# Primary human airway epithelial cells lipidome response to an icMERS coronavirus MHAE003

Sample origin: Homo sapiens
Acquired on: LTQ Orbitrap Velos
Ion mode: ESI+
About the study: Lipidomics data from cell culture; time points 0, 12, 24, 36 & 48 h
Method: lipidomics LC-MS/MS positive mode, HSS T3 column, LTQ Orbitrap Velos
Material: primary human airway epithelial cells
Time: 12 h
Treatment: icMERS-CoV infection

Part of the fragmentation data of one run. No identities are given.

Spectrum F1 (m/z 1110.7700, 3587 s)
ProductMz	rel. int.
359.2559	43
370.3776	21
501.5893	21
522.4486	41
539.4696	26
541.5970	83
659.7058	24
695.3682	38
790.7826	23
819.1899	40
853.1722	24
1028.3446	55
1061.4062	63
1074.9772	51
1086.5039	24
1093.2128	100
1093.9359	27
1102.0040	38

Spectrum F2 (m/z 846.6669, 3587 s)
ProductMz	rel. int.
184.2270	10
507.5397	4
508.6104	4
591.9839	4
659.8982	9
661.0444	19
661.8359	100
663.1384	4
788.8906	31
829.0319	13
830.0364	3

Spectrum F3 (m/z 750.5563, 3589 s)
ProductMz	rel. int.
184.1184	5
186.0896	5
286.8519	4
366.3209	4
450.7400	5
457.3879	5
607.8085	51
608.7232	16
609.8123	100
626.8595	7
627.6802	12
653.0854	8
663.7324	33
669.9161	4
692.7572	6
707.8553	38
732.8164	6
734.0164	4

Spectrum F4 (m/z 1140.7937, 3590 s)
ProductMz	rel. int.
399.4662	22
477.6664	21
509.0620	11
514.5377	15
540.6639	10
541.7961	13
621.9180	12
655.0054	62
771.9003	17
814.8312	11
816.6584	40
849.4752	33
961.8329	13
979.0082	54
985.0679	17
1060.3505	100
1123.0674	18
1124.3367	20

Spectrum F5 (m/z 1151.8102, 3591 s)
ProductMz	rel. int.
464.4686	71
493.5107	29
539.4015	54
557.6982	29
644.2974	96
667.0422	31
699.7435	33
722.2102	46
783.0820	38
899.3879	73
970.7611	31
991.0092	75
1021.1421	30
1077.9097	33
1095.1606	100
1118.7219	90
1121.3325	85
1125.3231	47

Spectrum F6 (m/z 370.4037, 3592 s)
ProductMz	rel. int.
120.9175	15
147.0559	34
161.0893	14
161.9529	29
183.0186	15
195.1429	41
207.8348	92
228.0020	20
235.0976	16
243.1074	16
244.9628	28
246.7840	16
264.7035	20
302.0213	21
312.2555	74
324.6526	30
329.2450	100
355.0735	68

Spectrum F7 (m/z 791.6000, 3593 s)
ProductMz	rel. int.
184.0730	100
185.0767	33
186.0773	22

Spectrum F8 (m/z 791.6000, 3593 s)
ProductMz	rel. int.
184.1432	40
185.1134	15
186.1480	12
605.7593	12
606.7064	100

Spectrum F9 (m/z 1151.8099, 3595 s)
ProductMz	rel. int.
298.8695	25
424.3234	24
447.7671	18
479.2081	20
538.5425	69
539.6810	52
546.5828	20
590.0261	100
596.9297	31
600.3165	33
604.7827	36
749.2548	26
753.6768	18
768.5498	78
819.0333	21
989.9532	21
993.1968	19
1146.9728	33

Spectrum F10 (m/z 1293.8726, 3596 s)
ProductMz	rel. int.
482.3444	29
664.8415	13
719.8336	45
776.5994	12
815.1450	30
816.2438	30
831.7311	23
946.0236	14
948.6591	14
979.1021	15
1042.6824	36
1075.7104	12
1091.0753	34
1192.0555	15
1218.0399	14
1266.5776	74
1275.7195	24
1276.6288	100

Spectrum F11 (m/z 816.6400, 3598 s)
ProductMz	rel. int.
184.1744	100
185.1397	26
186.1505	7
631.7587	12

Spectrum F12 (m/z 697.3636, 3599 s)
ProductMz	rel. int.
340.1653	32
566.7676	5
679.1566	10
680.4672	100

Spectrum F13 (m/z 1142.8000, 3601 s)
ProductMz	rel. int.
290.3607	9
403.6533	4
538.5369	5
540.5277	7
621.8982	5
626.7809	5
638.8007	71
640.8964	12
656.0663	12
656.9305	100
666.6607	6
774.7451	4
818.9944	22
902.5779	4
980.9912	69
1075.6937	5
1125.1749	16
1126.1046	7

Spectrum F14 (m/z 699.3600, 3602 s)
ProductMz	rel. int.
340.1823	13
341.1697	7
342.0867	18
679.7401	7
680.8302	7
681.6652	38
682.5240	100

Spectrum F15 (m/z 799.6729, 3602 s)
ProductMz	rel. int.
184.1910	100
185.2033	16
659.8381	8
782.9717	27

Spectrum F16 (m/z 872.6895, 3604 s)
ProductMz	rel. int.
687.8002	100
814.9393	19

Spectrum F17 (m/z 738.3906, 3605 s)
ProductMz	rel. int.
120.9661	4
164.0081	6
266.2839	100
267.2874	77
268.2905	10
293.3037	3

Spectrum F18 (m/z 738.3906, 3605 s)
ProductMz	rel. int.
292.3370	3
400.3839	4
420.4084	4
583.8477	4
597.6639	5
663.6604	13
694.8474	8
695.7284	100
696.4294	3
720.9883	7

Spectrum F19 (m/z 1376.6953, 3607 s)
ProductMz	rel. int.
261.0920	10
290.0580	10
371.0413	9
538.0014	9
584.4019	8
620.7344	47
731.5189	12
756.0137	8
1011.1594	100
1119.7419	26
1163.4105	11
1187.4045	12
1296.1611	13
1310.9729	9
1316.5404	12
1335.3694	8
1353.7324	11
1358.0192	8

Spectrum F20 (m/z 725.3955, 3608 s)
ProductMz	rel. int.
363.4107	29
364.4293	100
390.4474	34
392.4319	7
609.0034	9
627.7928	4
628.8221	3
666.8009	3
669.8124	5
682.7745	5
707.8757	7
708.8094	22

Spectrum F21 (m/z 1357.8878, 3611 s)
ProductMz	rel. int.
668.8937	23
738.6928	15
752.6306	18
789.8992	32
795.0166	19
821.8645	17
980.3027	19
991.9537	22
993.1240	49
1106.9067	15
1155.1193	54
1266.0090	12
1284.4865	28
1324.2406	23
1329.5122	13
1336.2789	90
1340.3267	100
1344.5017	13

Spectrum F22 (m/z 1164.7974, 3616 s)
ProductMz	rel. int.
261.2442	22
309.3569	30
561.7117	34
580.7920	23
679.0601	19
760.8223	27
824.8254	40
847.5363	61
965.3125	45
967.9626	28
1003.1801	100
1047.1455	25
1087.0535	40
1115.1606	25
1128.9314	29
1129.6266	44
1133.2699	33
1147.2257	93

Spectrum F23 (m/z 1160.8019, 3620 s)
ProductMz	rel. int.
444.4485	5
545.7047	6
638.6251	5
656.0067	7
656.8325	8
674.8546	8
790.9609	7
791.7939	5
801.2124	6
931.0591	6
996.7272	7
999.0519	100
1000.0620	25
1143.1243	8

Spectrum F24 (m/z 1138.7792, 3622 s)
ProductMz	rel. int.
448.0452	91
510.7532	79
514.4345	50
534.6099	52
536.5995	42
556.3832	57
627.3315	44
730.7667	61
768.5400	76
793.8629	63
802.0182	49
976.9772	91
986.3043	100
1058.9802	70
1082.0735	62
1107.3057	64
1121.3357	92
1129.7233	91

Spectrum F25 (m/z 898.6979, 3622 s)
ProductMz	rel. int.
564.7874	9
603.7281	7
614.2915	5
642.0093	6
642.9247	5
643.7576	7
704.8737	8
712.9575	9
713.9043	41
754.8483	7
811.9144	6
838.8654	8
839.9517	12
840.9636	100
842.0415	7
880.0558	7
881.0718	19
882.0645	5

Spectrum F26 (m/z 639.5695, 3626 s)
ProductMz	rel. int.
283.3305	94
284.3431	40
297.3539	9
299.3453	5
303.3773	5
312.3691	63
527.6022	7
547.7471	5
565.7323	15
581.7136	6
583.6161	20
591.8034	5
597.7682	7
603.7456	13
604.7993	10
620.8306	8
621.7560	100
622.7410	23

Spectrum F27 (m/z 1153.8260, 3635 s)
ProductMz	rel. int.
235.9760	18
498.5560	100
527.5664	25
544.0146	16
545.5081	13
552.5381	16
570.6891	17
632.9084	13
713.0369	21
805.9254	22
816.9196	25
838.9724	13
854.8234	18
918.1432	16
1079.6086	22
1088.0959	12
1137.3470	38
1138.3713	12

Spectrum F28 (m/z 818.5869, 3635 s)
ProductMz	rel. int.
156.1379	5
184.0731	100
185.0769	24
186.0774	22
187.0806	6
373.2411	9
441.2063	3

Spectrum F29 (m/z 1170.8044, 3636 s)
ProductMz	rel. int.
282.6920	10
366.2298	16
441.1162	11
449.7004	19
552.9137	15
568.7820	10
584.6846	15
610.4899	12
684.9162	98
770.8618	11
847.0619	16
931.0184	17
941.1251	11
1009.0565	98
1009.7837	14
1139.2380	25
1152.7350	56
1153.5740	100

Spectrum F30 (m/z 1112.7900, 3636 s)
ProductMz	rel. int.
498.6557	51
509.4873	20
519.2635	13
527.5802	21
575.8585	16
590.6156	17
607.6948	19
694.8933	16
705.1472	14
817.1405	13
859.9113	13
868.1428	22
878.2233	13
880.0502	33
1040.3812	14
1053.3521	13
1054.8544	16
1095.1742	100

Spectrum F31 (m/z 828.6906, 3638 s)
ProductMz	rel. int.
184.0731	81
185.0765	5
186.0781	5
300.2901	4
309.2784	100
648.6274	12

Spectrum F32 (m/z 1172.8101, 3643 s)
ProductMz	rel. int.
542.3080	9
565.7294	9
571.0580	12
610.6139	12
668.9951	18
670.7457	8
684.9192	19
685.9659	9
686.8511	30
834.2583	10
847.9939	15
849.0800	10
875.1381	15
1010.2672	19
1011.1610	100
1066.4739	15
1098.1221	8
1155.4982	57

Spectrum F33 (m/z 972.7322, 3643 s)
ProductMz	rel. int.
95.0855	6
106.9126	3
142.1891	3
166.2113	3
184.0725	11
252.2675	4
264.2679	29
282.2742	3
310.0657	3
387.2404	4
463.8288	3
521.1960	3
525.2751	3
555.9670	3
722.2342	3
809.6653	10
899.6042	3
972.7195	100

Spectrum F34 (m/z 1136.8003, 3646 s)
ProductMz	rel. int.
394.9727	21
420.2963	30
490.2997	22
497.5496	26
505.6528	24
608.0879	22
647.0615	66
647.8475	34
650.8713	100
737.2028	32
748.1851	32
813.1725	87
875.1742	25
901.2115	27
975.0082	51
1051.3096	83
1060.9749	44
1111.9526	32

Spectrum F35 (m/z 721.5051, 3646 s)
ProductMz	rel. int.
184.1224	100
371.0918	7
483.5882	7
551.8062	4
580.9464	10
581.8446	4
621.6519	29
622.6793	4
658.8776	4
660.0103	7
663.6293	37
664.5579	9
677.0527	16
677.7354	61
687.0549	4
703.9767	5
705.0148	16
705.8385	11

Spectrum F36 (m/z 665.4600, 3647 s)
ProductMz	rel. int.
552.5391	7
553.5403	4
607.6965	11
608.6396	100
609.5441	62

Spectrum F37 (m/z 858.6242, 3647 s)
ProductMz	rel. int.
184.1546	14
196.2023	10
246.2332	7
603.8347	4
673.8423	100
717.9932	28
800.9331	11
841.0015	6

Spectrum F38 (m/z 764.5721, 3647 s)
ProductMz	rel. int.
184.0731	100
185.0768	21
186.0775	10
292.2998	6
293.3030	6
365.3414	49

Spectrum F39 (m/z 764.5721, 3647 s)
ProductMz	rel. int.
184.1698	80
185.0843	16
186.1734	12
578.8667	8
579.7642	38
623.8274	16
635.8241	8
663.7324	38
664.7318	43
665.7021	100
666.7712	9
706.0419	4
706.8455	8
721.8057	48
728.9719	4
745.9475	5
746.8861	18
747.8285	9

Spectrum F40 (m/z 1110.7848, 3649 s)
ProductMz	rel. int.
406.7522	11
459.1807	24
578.2594	15
591.3422	14
624.9171	79
642.5664	13
697.8033	19
732.8627	19
786.8685	17
830.2688	14
841.5063	15
894.4620	14
905.2410	32
912.3330	12
948.8979	100
980.3613	20
1068.2711	11
1093.0161	22

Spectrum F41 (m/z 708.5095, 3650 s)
ProductMz	rel. int.
184.0731	69
185.0769	9
186.0781	6
439.2039	17
495.2648	89
551.3282	100
607.3904	56
663.4537	14

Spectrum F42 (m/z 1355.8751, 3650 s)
ProductMz	rel. int.
568.7795	18
618.6895	16
674.8615	15
718.7902	11
727.8039	12
943.0853	14
950.6949	17
1014.1803	14
1064.9415	100
1100.3163	22
1134.9263	12
1156.8749	12
1194.2771	12
1242.6899	13
1272.3361	12
1320.1156	22
1337.5131	25
1338.3684	31

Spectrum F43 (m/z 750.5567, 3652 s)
ProductMz	rel. int.
412.4362	9
424.4919	10
438.6864	10
452.6711	10
480.0287	11
533.7958	17
549.6712	11
609.0586	13
609.8840	30
626.1264	11
626.9333	15
627.8831	9
663.7930	100
687.9677	9
693.8949	13
694.9629	10
707.7684	88
733.0385	25

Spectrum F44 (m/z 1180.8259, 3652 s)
ProductMz	rel. int.
475.5601	19
552.1215	22
591.5735	24
652.3882	17
669.8213	21
675.8175	19
686.8293	17
694.8984	73
704.6013	20
857.2712	47
892.4031	19
1019.2061	100
1035.4810	24
1042.4044	21
1123.4081	20
1128.3309	22
1145.3397	44
1163.3680	19

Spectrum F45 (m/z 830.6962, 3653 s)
ProductMz	rel. int.
184.1746	100
646.8817	8
668.0170	5
668.9648	8
669.9086	15
773.8235	4
814.0219	11

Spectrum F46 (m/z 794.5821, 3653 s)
ProductMz	rel. int.
95.0856	9
97.1014	3
109.1010	4
120.9660	32
125.0004	4
145.9974	3
146.9816	14
164.0081	28
184.0731	100
302.7575	4
306.3120	3
466.5589	3
490.8232	3
551.3096	7
631.5661	19
653.5460	13

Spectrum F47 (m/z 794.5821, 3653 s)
ProductMz	rel. int.
184.1899	9
609.8007	8
611.7891	3
631.9717	4
632.8999	3
639.9019	10
653.8170	63
671.7556	6
696.8477	3
735.8491	65
737.0236	5
751.7958	100
776.8781	12

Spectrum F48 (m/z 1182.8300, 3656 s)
ProductMz	rel. int.
326.2533	32
330.8247	20
551.4688	22
565.5750	26
605.6699	63
676.9686	31
678.9933	23
695.0391	100
695.9706	62
697.0164	22
875.7747	35
942.7534	20
1010.0839	42
1019.1309	21
1021.0560	44
1126.3889	48
1147.1189	35
1165.3019	78

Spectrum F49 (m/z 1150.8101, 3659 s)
ProductMz	rel. int.
281.2522	19
309.3669	30
450.3357	20
470.8122	21
522.5826	86
616.7853	21
631.7828	17
637.6445	52
644.7001	25
803.9679	25
915.1334	18
925.1587	31
976.5461	18
1050.2053	19
1087.4846	22
1091.1798	35
1132.7139	100
1134.1466	54

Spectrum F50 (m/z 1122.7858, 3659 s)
ProductMz	rel. int.
520.5995	55
616.8503	42
618.9830	88
637.0087	34
640.9065	31
642.8154	31
653.6613	39
768.9037	34
799.0310	45
824.9392	41
876.5621	42
967.0115	44
981.0543	37
1006.0460	52
1079.1581	31
1080.1493	37
1089.0746	46
1105.1014	100

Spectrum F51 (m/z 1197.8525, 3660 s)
ProductMz	rel. int.
568.9802	34
570.6811	32
638.6533	17
710.0021	24
860.8195	23
968.6615	20
978.6489	25
997.2406	32
1007.4836	23
1029.0468	20
1037.1462	24
1123.4895	18
1139.5378	63
1165.9062	18
1171.4055	27
1180.4175	21
1181.3837	100
1182.4158	23

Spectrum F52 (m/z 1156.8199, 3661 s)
ProductMz	rel. int.
386.3769	23
420.8572	24
574.0131	32
582.5974	26
652.9851	64
669.0756	80
669.9841	100
671.0311	57
700.4037	28
795.9255	31
833.2494	24
950.2037	29
953.2311	42
995.2280	94
1069.4178	22
1121.2920	23
1139.1727	30
1140.3539	41

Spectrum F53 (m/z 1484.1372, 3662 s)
ProductMz	rel. int.
363.3400	6
364.4265	15
392.4833	32
486.4681	4
589.7909	11
613.8374	10
712.8466	4
730.8223	64
754.8057	100
780.9601	5
977.1584	19
981.1085	20
1005.2303	7

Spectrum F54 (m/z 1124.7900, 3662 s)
ProductMz	rel. int.
429.0041	7
485.4045	6
522.5785	100
523.3252	8
533.5599	9
538.5048	8
607.7160	6
657.9067	6
750.1771	10
786.5396	7
963.1093	7
967.1134	8
1029.9564	24
1077.5686	12
1085.5367	6
1093.2186	10
1107.4412	23
1109.1155	7

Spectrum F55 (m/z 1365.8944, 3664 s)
ProductMz	rel. int.
409.9092	15
479.4319	20
490.4652	14
507.5730	11
658.0526	24
706.8627	16
773.0670	10
815.0267	16
918.9683	9
979.0476	12
987.8312	14
999.9109	20
1048.0785	23
1163.1036	14
1237.0710	22
1308.3981	26
1329.8363	22
1348.3904	100

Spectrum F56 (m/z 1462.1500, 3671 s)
ProductMz	rel. int.
365.6632	9
491.0928	5
513.5762	3
589.7279	10
590.8825	11
714.7214	4
730.7954	62
731.8647	100
732.9529	27
734.1174	3
954.1613	9
955.1263	10
982.2905	13
983.2769	23
1329.4678	3
1459.9078	4

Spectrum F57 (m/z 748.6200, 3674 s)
ProductMz	rel. int.
184.1311	100
184.8210	15
607.8041	12

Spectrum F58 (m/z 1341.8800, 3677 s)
ProductMz	rel. int.
475.8731	41
507.4292	28
646.8569	35
747.0529	60
774.9321	30
780.6813	48
789.7759	100
889.1165	34
928.9812	77
967.1432	39
973.6808	47
1071.2616	65
1121.1964	59
1179.9684	45
1206.3042	48
1266.3502	62
1287.5785	28
1324.1246	31

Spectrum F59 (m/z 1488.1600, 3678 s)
ProductMz	rel. int.
339.3929	11
390.3561	27
391.4223	14
392.3776	19
393.3376	12
394.4801	10
589.7147	10
590.8851	11
616.6610	22
730.7439	28
731.8132	67
732.8897	26
756.8085	53
757.8958	100
758.8991	58
980.0991	18
1008.1565	17
1009.2515	20

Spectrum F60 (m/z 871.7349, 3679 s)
ProductMz	rel. int.
340.4094	8
615.8488	5
685.9192	12
686.9375	100
687.5906	6
796.8782	4
812.2048	6
812.8588	7
813.9297	9
825.8844	4
854.0587	14
866.9869	4

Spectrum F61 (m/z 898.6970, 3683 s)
ProductMz	rel. int.
184.1336	5
587.7665	5
603.8111	7
616.7252	7
643.7994	11
704.8394	10
713.7660	89
714.5574	12
758.0333	9
785.9084	5
800.2579	6
814.1140	5
839.9652	10
840.9417	100
869.8558	7
876.7747	5
881.0148	33
882.0490	13

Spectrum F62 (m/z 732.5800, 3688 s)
ProductMz	rel. int.
95.0856	4
184.0732	100
294.3148	5
295.3186	6
339.2894	48
340.2927	75
341.2953	37
367.3193	4
368.3246	7
369.3282	4
392.2919	6
393.2960	10
394.2984	6
591.5713	4

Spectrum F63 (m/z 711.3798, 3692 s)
ProductMz	rel. int.
340.0958	28
441.3332	5
565.8698	5
577.7484	7
578.7480	6
580.7878	5
586.8526	10
587.8096	7
590.8400	8
591.7698	7
612.7663	13
613.8156	4
665.7654	7
666.7725	4
691.7590	3
692.9014	25
694.3474	100

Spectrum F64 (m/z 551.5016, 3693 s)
ProductMz	rel. int.
123.1283	24
137.1277	20
495.4502	100
532.8074	23
533.7905	41
534.7607	34

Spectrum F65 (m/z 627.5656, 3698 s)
ProductMz	rel. int.
459.3011	10
515.3636	100
571.4263	51

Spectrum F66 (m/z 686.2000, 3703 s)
ProductMz	rel. int.
149.0448	46
167.0553	19
221.0840	44
225.0426	46
239.0945	31
285.0097	25
299.0616	23
341.0172	40
342.0180	25
343.0157	39
355.0694	53
356.0704	33
357.0672	57
359.0282	92
360.0288	55
361.0256	100
429.0880	21
431.0866	46

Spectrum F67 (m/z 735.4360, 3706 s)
ProductMz	rel. int.
184.1382	100
184.8665	18
322.1841	42
371.2633	5
378.0817	5
495.4756	7
591.8657	9
592.8948	16
593.8251	100
594.8344	14
615.7672	12
637.1328	4
637.7961	20
689.8669	10
690.7802	9
716.9740	13
718.0416	62
718.6696	87

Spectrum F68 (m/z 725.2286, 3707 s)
ProductMz	rel. int.
361.3914	18
364.4464	67
390.4335	27
426.4155	13
451.5399	14
577.6890	42
608.9376	15
661.8197	24
666.6833	32
667.8192	17
669.6781	28
679.8008	15
681.7070	100
682.7035	37
689.8682	16
706.9061	62
707.8307	86
708.6901	13

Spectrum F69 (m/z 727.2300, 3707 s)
ProductMz	rel. int.
363.3909	31
364.4131	100
365.4005	17
388.4579	12
390.4019	42
391.4536	14
392.4763	9
419.3781	5
475.4932	5
586.7953	9
596.9375	5
609.9224	8
667.7478	7
668.8601	5
669.7341	5
684.8405	5
708.7710	33
709.7814	22

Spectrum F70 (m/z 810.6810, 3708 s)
ProductMz	rel. int.
146.9815	34
184.0730	85
207.9972	6
264.2687	13
605.5485	8
626.5826	13
627.5886	100
750.5827	3
751.5822	48
810.6750	4

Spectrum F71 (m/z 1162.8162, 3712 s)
ProductMz	rel. int.
646.9297	22
656.9462	39
657.8635	38
658.9389	68
660.8706	14
675.2679	36
675.9751	78
676.8403	100
733.5538	12
839.1174	11
885.1562	10
902.9855	11
932.8485	9
1000.0820	11
1001.1794	75
1056.1317	9
1144.5597	12
1146.1656	11

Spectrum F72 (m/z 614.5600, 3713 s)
ProductMz	rel. int.
95.0856	8
227.2003	7
250.2517	12
262.2513	12
264.2681	100
265.2721	44
266.2831	16
283.2597	8
284.2674	8
325.3662	7
353.3972	9
378.3788	8
399.4014	14
400.4061	7
427.4337	11
461.2618	7
469.5204	9
595.6206	14

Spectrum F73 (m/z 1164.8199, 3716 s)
ProductMz	rel. int.
289.2402	9
487.5814	6
566.6028	16
611.9537	11
675.9144	11
676.9327	12
760.1726	6
796.8650	7
823.0498	7
824.2510	7
829.2211	8
921.4663	18
996.2206	10
1047.2218	9
1106.5084	7
1133.1926	12
1147.1991	33
1164.8320	100

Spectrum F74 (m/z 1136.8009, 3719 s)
ProductMz	rel. int.
509.5275	5
598.9432	6
620.8742	8
630.8844	39
631.8768	67
632.8696	57
633.9419	8
648.9344	36
649.9272	61
650.9081	100
796.7567	6
811.9272	7
813.0194	17
957.0961	6
974.4165	9
975.0953	22
1078.3152	5
1119.0599	27
